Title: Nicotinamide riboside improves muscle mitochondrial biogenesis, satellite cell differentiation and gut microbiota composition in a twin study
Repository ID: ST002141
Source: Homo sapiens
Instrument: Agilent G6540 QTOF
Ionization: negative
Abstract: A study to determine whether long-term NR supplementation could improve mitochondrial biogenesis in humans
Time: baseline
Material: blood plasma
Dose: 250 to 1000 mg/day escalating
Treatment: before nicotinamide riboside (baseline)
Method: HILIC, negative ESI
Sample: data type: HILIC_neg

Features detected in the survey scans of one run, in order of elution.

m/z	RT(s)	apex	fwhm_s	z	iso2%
581.000	450	7.8e2	35	-	-
318.986	451	1.0e3	7	-	-
514.997	451	9.1e2	7	-	-
334.994	451	8.5e2	36	-	-
352.997	451	8.3e2	6	-	-
354.991	451	7.8e2	25	-	-
472.996	452	8.7e2	16	-	-
598.992	452	8.1e2	7	-	-
132.868	452	7.9e2	9	-	-
613.000	453	9.9e2	12	-	-
160.842	453	9.0e2	14	-	-
600.995	454	8.1e2	6	-	-
382.999	454	8.9e2	13	-	-
162.839	456	7.8e2	10	-	-
268.987	457	1.2e3	4	-	-
406.994	457	8.9e2	28	-	-
526.996	457	8.0e2	10	-	-
695.012	458	7.9e2	4	-	-
348.994	459	1.0e3	8	-	-
514.999	459	8.2e2	6	-	-
943.014	459	8.2e2	4	-	-
418.998	460	8.0e2	4	-	-
598.999	460	7.8e2	6	-	-
590.996	461	8.5e2	11	-	-
465.003	461	8.3e2	7	-	-
455.002	461	8.3e2	9	-	-
360.993	461	7.7e2	10	-	-
339.002	461	1.1e3	4	-	-
294.984	461	8.4e2	21	-	-
432.998	462	9.2e2	9	-	-
466.996	462	8.1e2	28	-	-
601.006	462	8.1e2	6	-	-
316.991	462	7.7e2	7	-	-
418.995	463	9.0e2	17	-	-
336.991	463	9.0e2	12	-	-
218.988	463	8.8e2	17	-	-
456.995	463	7.9e2	13	-	-
592.997	464	7.9e2	13	-	-
400.986	464	1.1e3	5	-	-
326.993	464	8.6e2	6	-	-
252.991	464	8.3e2	4	-	-
244.987	465	9.8e2	4	-	-
502.997	467	9.1e2	11	-	-
386.990	467	8.1e2	13	-	-
288.996	467	8.0e2	9	-	-
572.999	467	7.6e2	10	-	-
306.998	467	9.9e2	14	-	-
390.999	467	8.5e2	18	-	-
356.996	468	9.6e2	9	-	-
318.990	468	8.9e2	9	-	-
522.999	468	8.0e2	20	-	-
406.998	468	7.8e2	6	-	-
582.995	469	8.5e2	20	-	-
374.991	470	9.8e2	9	-	-
434.996	470	9.0e2	23	-	-
384.995	470	8.4e2	37	-	-
516.995	470	8.1e2	34	-	-
284.996	470	9.2e2	6	-	-
438.997	471	8.5e2	25	-	-
432.992	471	7.9e2	10	-	-
373.000	472	8.9e2	7	-	-
400.991	472	8.8e2	5	-	-
569.003	472	8.3e2	15	-	-
332.997	473	8.8e2	8	-	-
302.986	473	8.6e2	16	-	-
472.999	473	8.8e2	15	-	-
392.992	474	9.0e2	2	-	-
597.004	474	8.5e2	12	-	-
482.993	475	8.2e2	16	-	-
662.997	475	7.7e2	24	-	-
314.872	475	8.0e2	2	-	-
468.993	476	8.3e2	35	-	-
341.004	477	9.3e2	7	-	-
318.985	477	9.1e2	20	-	-
324.992	477	8.9e2	18	-	-
368.990	478	7.8e2	12	-	-
538.997	478	7.7e2	13	-	-
362.994	478	1.0e3	9	-	-
450.994	478	9.0e2	20	-	-
356.992	478	8.2e2	11	-	-
256.986	478	8.0e2	24	-	-
314.994	478	7.8e2	5	-	-
296.998	479	9.2e2	13	-	-
448.997	479	8.1e2	18	-	-
456.993	479	7.7e2	13	-	-
881.003	479	7.6e2	28	-	-
506.994	479	9.2e2	32	-	-
300.992	480	8.8e2	18	-	-
416.996	481	9.3e2	7	-	-
504.998	481	8.6e2	6	-	-
622.995	481	8.4e2	39	-	-
781.004	481	8.1e2	9	-	-
374.992	482	8.9e2	15	-	-
490.994	482	8.2e2	31	-	-
549.004	482	8.1e2	8	-	-
423.003	482	8.0e2	5	-	-
563.011	482	7.9e2	6	-	-
613.003	482	7.8e2	7	-	-
652.998	482	7.7e2	13	-	-
342.984	483	8.1e2	13	-	-
456.994	483	8.6e2	12	-	-
624.990	483	8.3e2	5	-	-
648.997	483	8.2e2	17	-	-
587.002	483	8.0e2	17	-	-
304.990	484	7.7e2	8	-	-
522.993	484	8.1e2	9	-	-
134.865	485	8.8e2	8	-	-
408.994	486	9.1e2	7	-	-
294.985	487	9.8e2	16	-	-
314.989	489	9.4e2	10	-	-
504.995	490	8.3e2	5	-	-
306.998	492	8.2e2	8	-	-
344.984	492	7.9e2	6	-	-
300.993	493	1.0e3	28	-	-
374.991	494	1.1e3	7	-	-
456.988	494	9.1e2	8	-	-
390.997	496	8.9e2	23	-	-
264.993	497	1.0e3	17	-	-
473.000	497	9.0e2	22	-	-
259.002	498	9.4e2	7	-	-
324.994	498	8.6e2	21	-	-
547.007	498	8.7e2	3	-	-
486.999	498	8.0e2	37	-	-
370.995	499	9.3e2	6	-	-
422.995	499	8.1e2	7	-	-
268.987	500	1.1e3	33	-	-
1033.987	500	7.8e2	23	-	-
436.998	500	7.7e2	15	-	-
306.997	501	7.6e2	12	-	-
440.995	502	9.8e2	39	-	-
490.997	502	7.7e2	18	-	-
470.995	503	8.1e2	8	-	-
356.996	504	8.9e2	17	-	-
318.985	504	8.8e2	7	-	-
402.991	504	8.0e2	4	-	-
526.995	504	7.7e2	17	-	-
588.997	504	7.6e2	18	-	-
617.000	505	8.1e2	7	-	-
418.997	505	9.1e2	4	-	-
298.995	505	8.0e2	6	-	-
408.993	506	9.0e2	42	-	-
302.989	507	8.8e2	26	-	-
400.991	507	8.7e2	6	-	-
600.992	507	7.9e2	9	-	-
294.984	507	7.8e2	11	-	-
356.992	508	7.7e2	5	-	-
268.989	508	9.1e2	5	-	-
306.999	509	9.2e2	18	-	-
316.989	509	8.6e2	20	-	-
462.991	509	8.1e2	7	-	-
368.988	509	8.5e2	7	-	-
466.996	509	7.8e2	10	-	-
308.998	510	1.0e3	23	-	-
396.992	510	9.2e2	22	-	-
470.990	510	8.7e2	12	-	-
350.993	511	1.0e3	7	-	-
406.997	511	9.9e2	18	-	-
226.994	512	9.5e2	42	-	-
468.991	512	9.3e2	7	-	-
324.991	512	8.9e2	12	-	-
422.995	512	7.9e2	17	-	-
480.997	512	7.9e2	23	-	-
318.985	513	9.1e2	10	-	-
555.003	514	7.8e2	18	-	-
649.007	514	7.7e2	5	-	-
296.997	514	7.8e2	37	-	-
338.993	515	8.1e2	12	-	-
356.997	516	1.0e3	10	-	-
244.990	516	9.7e2	6	-	-
967.000	516	1.2e3	5	-	-
218.988	516	1.0e3	24	-	-
424.991	517	8.9e2	14	-	-
583.008	517	8.4e2	3	-	-
280.988	517	7.7e2	4	-	-
490.992	517	9.5e2	14	-	-
522.997	517	8.5e2	36	-	-
514.996	517	7.8e2	3	-	-
259.000	518	9.8e2	9	-	-
373.000	518	8.4e2	15	-	-
554.998	519	8.0e2	40	-	-
504.999	519	8.6e2	22	-	-
426.984	519	8.4e2	6	-	-
388.997	520	8.5e2	26	-	-
613.002	520	7.7e2	10	-	-
500.995	521	9.4e2	50	-	-
404.995	521	8.1e2	13	-	-
244.997	521	8.1e2	4	-	-
524.997	521	7.8e2	13	-	-
294.985	522	8.2e2	18	-	-
326.991	523	1.2e3	28	-	-
528.994	523	9.4e2	10	-	-
394.992	523	8.8e2	22	-	-
309.001	523	7.7e2	4	-	-
228.995	524	8.0e2	9	-	-
374.990	525	1.0e3	21	-	-
456.998	525	9.0e2	10	-	-
391.000	525	9.6e2	38	-	-
654.995	525	8.6e2	7	-	-
276.996	526	1.1e3	4	-	-
440.999	527	8.0e2	6	-	-
